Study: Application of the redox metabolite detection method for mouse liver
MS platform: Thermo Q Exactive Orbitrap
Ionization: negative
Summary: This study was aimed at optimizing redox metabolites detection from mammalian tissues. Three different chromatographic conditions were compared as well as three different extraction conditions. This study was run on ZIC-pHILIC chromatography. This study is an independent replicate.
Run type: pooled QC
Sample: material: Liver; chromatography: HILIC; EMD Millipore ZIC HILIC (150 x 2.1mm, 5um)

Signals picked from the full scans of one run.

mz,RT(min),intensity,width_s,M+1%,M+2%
273.883,18.99,1.6e4,12,-,-
166.023,18.99,1.6e4,14,-,-
139.077,18.99,1.5e4,21,-,-
133.066,19.04,1.9e4,57,-,-
153.092,19.04,1.8e4,9,-,-
94.030,19.04,1.8e4,8,-,-
221.155,19.04,1.6e4,10,-,-
449.833,19.04,1.5e4,9,-,-
272.883,19.06,7.4e4,23,-,-
299.888,19.06,2.4e4,9,-,-
97.030,19.06,2.3e4,27,-,-
142.051,19.06,2.1e4,68,-,-
326.188,19.09,3.8e4,3,-,-
90.028,19.09,1.7e4,9,-,-
199.134,19.09,1.5e4,41,-,-
341.869,19.11,1.7e4,4,-,-
195.906,19.14,5.9e4,42,-,-
232.937,19.14,2.5e4,6,-,-
96.009,19.14,2.3e4,35,-,-
312.172,19.14,2.1e4,8,-,-
118.927,19.14,2.0e4,11,-,-
141.056,19.14,1.9e4,26,-,-
196.904,19.14,1.8e4,6,-,-
187.061,19.14,1.5e4,30,-,-
288.887,19.16,3.7e4,14,-,-
192.911,19.16,2.0e4,29,-,-
159.103,19.16,1.8e4,18,-,-
340.204,19.16,1.7e4,15,-,-
167.072,19.16,1.5e4,9,-,-
255.901,19.19,2.2e4,8,-,-
111.045,19.22,2.3e4,133,-,-
125.097,19.22,2.0e4,15,-,-
228.205,19.22,1.9e4,14,-,-
223.077,19.22,1.7e4,12,-,-
96.985,19.22,1.6e4,17,-,-
482.825,19.24,2.7e4,21,-,-
460.843,19.24,1.7e4,12,-,-
280.905,19.24,1.6e4,9,-,-
362.868,19.24,1.5e4,8,-,-
269.212,19.27,1.7e4,9,-,-
80.012,19.27,1.5e4,12,-,-
138.942,19.29,1.6e4,14,-,-
93.019,19.32,3.0e4,32,-,-
199.134,19.32,1.9e4,18,-,-
112.999,19.32,1.8e4,36,-,-
145.087,19.32,1.7e4,14,-,-
123.045,19.32,1.7e4,14,-,-
352.869,19.32,1.6e4,6,-,-
101.981,19.32,1.6e4,21,-,-
333.880,19.32,1.6e4,9,-,-
316.894,19.34,4.7e4,98,-,-
220.147,19.34,2.8e4,8,-,-
221.182,19.34,2.4e4,6,-,-
165.997,19.34,2.0e4,6,-,-
196.904,19.34,1.7e4,6,-,-
179.056,19.34,1.6e4,6,-,-
363.864,19.37,1.5e4,11,-,-
96.978,19.39,5.2e4,36,-,-
159.103,19.39,2.0e4,12,-,-
319.884,19.39,1.6e4,3,-,-
130.051,19.39,1.6e4,11,-,-
242.221,19.39,1.6e4,6,-,-
114.934,19.42,2.6e4,65,-,-
396.851,19.42,1.8e4,8,-,-
154.972,19.42,1.7e4,8,-,-
346.915,19.42,1.6e4,32,-,-
223.134,19.42,1.5e4,8,-,-
382.866,19.44,4.4e4,39,-,-
224.083,19.44,3.1e4,11,-,-
125.061,19.44,2.4e4,20,-,-
448.837,19.44,2.0e4,24,-,-
235.905,19.44,1.9e4,12,-,-
213.143,19.44,1.8e4,24,-,-
302.897,19.44,1.7e4,3,-,-
247.912,19.44,1.7e4,8,-,-
588.791,19.44,1.6e4,4,-,-
274.925,19.44,1.6e4,8,-,-
134.973,19.44,1.6e4,20,-,-
234.945,19.47,6.3e4,44,-,-
355.879,19.47,4.6e4,24,-,-
105.056,19.47,2.4e4,18,-,-
169.098,19.47,2.2e4,51,-,-
258.909,19.47,2.1e4,4,-,-
558.801,19.47,1.6e4,6,-,-
284.268,19.47,1.6e4,23,-,-
240.950,19.49,3.4e4,24,-,-
97.030,19.49,2.4e4,9,-,-
540.807,19.49,2.0e4,14,-,-
165.997,19.49,1.6e4,21,-,-
416.947,19.49,1.6e4,9,-,-
500.815,19.52,4.7e4,39,-,-
223.077,19.52,2.0e4,6,-,-
353.877,19.52,1.9e4,5,-,-
163.113,19.52,1.6e4,6,-,-
116.035,19.52,1.6e4,6,-,-
93.019,19.54,3.2e4,17,-,-
340.910,19.54,3.2e4,34,-,-
418.867,19.54,2.7e4,38,-,-
211.134,19.54,2.2e4,32,-,-
375.870,19.54,1.8e4,5,-,-
